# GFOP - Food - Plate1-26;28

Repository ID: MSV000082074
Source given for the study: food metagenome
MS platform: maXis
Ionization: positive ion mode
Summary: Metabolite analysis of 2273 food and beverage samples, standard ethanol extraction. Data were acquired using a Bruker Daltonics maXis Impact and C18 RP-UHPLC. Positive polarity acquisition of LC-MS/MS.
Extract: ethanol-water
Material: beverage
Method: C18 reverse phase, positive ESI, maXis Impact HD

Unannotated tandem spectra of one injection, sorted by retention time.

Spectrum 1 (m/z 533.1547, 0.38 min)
strong (>30%): 191.0373 200.0435 272.0634 281.0695
medium (5-30%): 85.0274 127.0382 145.0484 182.0341 192.0521 202.0413 209.0478 219.0176 249.0265 261.0271 263.0607 279.0377 282.0697 291.0375 321.0486 362.0985 381.0680 399.0821 441.0899
weak (<5%): 97.0304 161.0291 173.0261 189.0042 201.0445 237.0269 245.0469 309.0517

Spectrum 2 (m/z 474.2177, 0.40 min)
strong (>30%): 86.0958 132.1006
medium (5-30%): 133.1035

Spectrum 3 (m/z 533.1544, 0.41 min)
strong (>30%): 191.0378 200.0435 209.0475 272.0640 279.0367 281.0684 362.0966
medium (5-30%): 85.0275 97.0274 127.0367 145.0502 155.0281 161.0304 170.0310 182.0333 201.0432 219.0177 249.0259 261.0233 273.0749 277.0034 282.0710 291.0394 321.0508 381.0727 399.0827 441.0910
weak (<5%): 163.0619 297.0530 309.0483 355.1154 365.1049 400.0904

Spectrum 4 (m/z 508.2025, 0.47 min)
strong (>30%): 120.0795 166.0853
medium (5-30%): 121.0815 149.0588 167.0903
weak (<5%): 417.0452

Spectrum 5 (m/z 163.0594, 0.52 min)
strong (>30%): 103.0534 120.0797
medium (5-30%): 93.0681 105.0431

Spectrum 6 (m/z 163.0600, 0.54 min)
strong (>30%): 103.0531 120.0798
medium (5-30%): 93.0675 105.0432
weak (<5%): 91.0541

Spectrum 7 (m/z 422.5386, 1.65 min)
strong (>30%): 131.0001 149.0119 167.0224 297.4841

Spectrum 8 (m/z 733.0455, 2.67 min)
strong (>30%): 149.0109 377.0155 622.0259 644.0158
medium (5-30%): 131.0042 167.0216 386.0202 623.0342

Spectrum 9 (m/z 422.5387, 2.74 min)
strong (>30%): 130.9994 149.0123 167.0216
medium (5-30%): 297.4859 306.4834 376.5119

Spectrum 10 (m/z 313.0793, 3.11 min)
strong (>30%): 149.0584
medium (5-30%): 105.0326 131.0009 149.0097 167.0197 239.0429
weak (<5%): 116.9860

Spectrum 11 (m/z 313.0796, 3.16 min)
strong (>30%): 149.0599
medium (5-30%): 105.0322 130.0654 131.0004 149.0106 167.0262 221.0341 239.0418
weak (<5%): 163.0285

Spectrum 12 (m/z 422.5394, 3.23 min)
strong (>30%): 131.0003 149.0101 167.0205
medium (5-30%): 276.4846 306.4727

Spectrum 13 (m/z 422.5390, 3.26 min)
strong (>30%): 131.0002 149.0108 167.0210
medium (5-30%): 233.0296

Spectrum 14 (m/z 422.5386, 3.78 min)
strong (>30%): 130.9996 149.0115 167.0226
medium (5-30%): 112.9900 351.9541

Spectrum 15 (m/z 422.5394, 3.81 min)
strong (>30%): 131.0016 149.0125
medium (5-30%): 98.9740 167.0207

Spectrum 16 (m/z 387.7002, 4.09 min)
strong (>30%): 205.1304
medium (5-30%): 110.0694 120.0760 156.0754 178.1202 205.0958 206.1320
weak (<5%): 262.1199

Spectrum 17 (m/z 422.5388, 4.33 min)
strong (>30%): 131.0018 149.0115 167.0246
medium (5-30%): 233.0366 393.9731 413.9641

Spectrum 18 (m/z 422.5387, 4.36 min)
strong (>30%): 131.0005 149.0116 333.0601
medium (5-30%): 98.9734 167.0227 385.0482 413.9736

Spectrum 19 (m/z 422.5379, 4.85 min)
strong (>30%): 130.9998 149.0105 167.0235
medium (5-30%): 331.9526

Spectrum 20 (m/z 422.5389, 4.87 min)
strong (>30%): 131.0002 149.0108 167.0206
medium (5-30%): 112.9910 393.9742

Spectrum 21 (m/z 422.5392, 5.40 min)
strong (>30%): 131.0013 149.0106 167.0208
medium (5-30%): 112.9901

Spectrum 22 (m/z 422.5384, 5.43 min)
strong (>30%): 131.0008 149.0110 167.0231
medium (5-30%): 331.9536

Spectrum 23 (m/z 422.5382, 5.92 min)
strong (>30%): 131.0004 149.0089 167.0226
medium (5-30%): 298.4870 328.4917 376.5182

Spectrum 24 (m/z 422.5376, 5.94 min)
strong (>30%): 131.0018 149.0106 167.0233
medium (5-30%): 393.9684

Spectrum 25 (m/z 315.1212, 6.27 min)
strong (>30%): 105.0327 149.0581
medium (5-30%): 131.0014 149.0128 150.0671 167.0226 239.0478

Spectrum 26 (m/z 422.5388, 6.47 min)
strong (>30%): 131.0010 149.0114
medium (5-30%): 167.0200 415.9745

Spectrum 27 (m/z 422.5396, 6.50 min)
strong (>30%): 131.0013 149.0131 167.0209
medium (5-30%): 98.9780

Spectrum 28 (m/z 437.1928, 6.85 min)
strong (>30%): 437.1935
medium (5-30%): 275.1516 331.1758
weak (<5%): 133.0634 135.0785 136.0850 257.1448 293.1603 347.1477

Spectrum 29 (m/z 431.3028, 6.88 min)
strong (>30%): 112.0279 121.0326 133.0648 149.0125 203.1118 223.0485 275.1508 294.1952
medium (5-30%): 131.0011 167.0237 191.0219 257.1380 276.1560 293.1603 294.6991 331.1783 332.1845 349.1906 350.1979
weak (<5%): 99.0214

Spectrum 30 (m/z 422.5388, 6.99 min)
strong (>30%): 130.9987 149.0112 167.0218
medium (5-30%): 151.0068 365.1064

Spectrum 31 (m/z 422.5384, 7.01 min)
strong (>30%): 131.0004 149.0130
medium (5-30%): 98.9732 112.9876

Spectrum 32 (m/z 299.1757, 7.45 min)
strong (>30%): 159.0195
medium (5-30%): 95.0479 131.0009 147.1151 160.0235 177.0284 215.0855 243.1116
weak (<5%): 275.1560

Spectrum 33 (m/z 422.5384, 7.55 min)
strong (>30%): 130.9993 149.0107
medium (5-30%): 167.0229 331.9551 365.1078

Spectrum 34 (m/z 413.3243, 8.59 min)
strong (>30%): 410.4726 413.3217
medium (5-30%): 337.2039 411.4754

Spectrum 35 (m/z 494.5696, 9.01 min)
strong (>30%): 494.5644
weak (<5%): 365.1085

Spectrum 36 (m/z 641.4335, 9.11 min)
strong (>30%): 641.4353
weak (<5%): 117.0896

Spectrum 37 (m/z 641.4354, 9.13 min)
strong (>30%): 641.4345
medium (5-30%): 389.2495
weak (<5%): 331.2133 506.3406

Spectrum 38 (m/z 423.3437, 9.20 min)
strong (>30%): 423.3443
medium (5-30%): 203.0511 365.1082

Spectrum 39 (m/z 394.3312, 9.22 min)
strong (>30%): 124.0378 142.0486 394.3311
medium (5-30%): 121.0512 125.0413 138.0548 376.3221
weak (<5%): 126.0526 377.3261

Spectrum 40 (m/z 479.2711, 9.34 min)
strong (>30%): 479.2682
weak (<5%): 281.0023
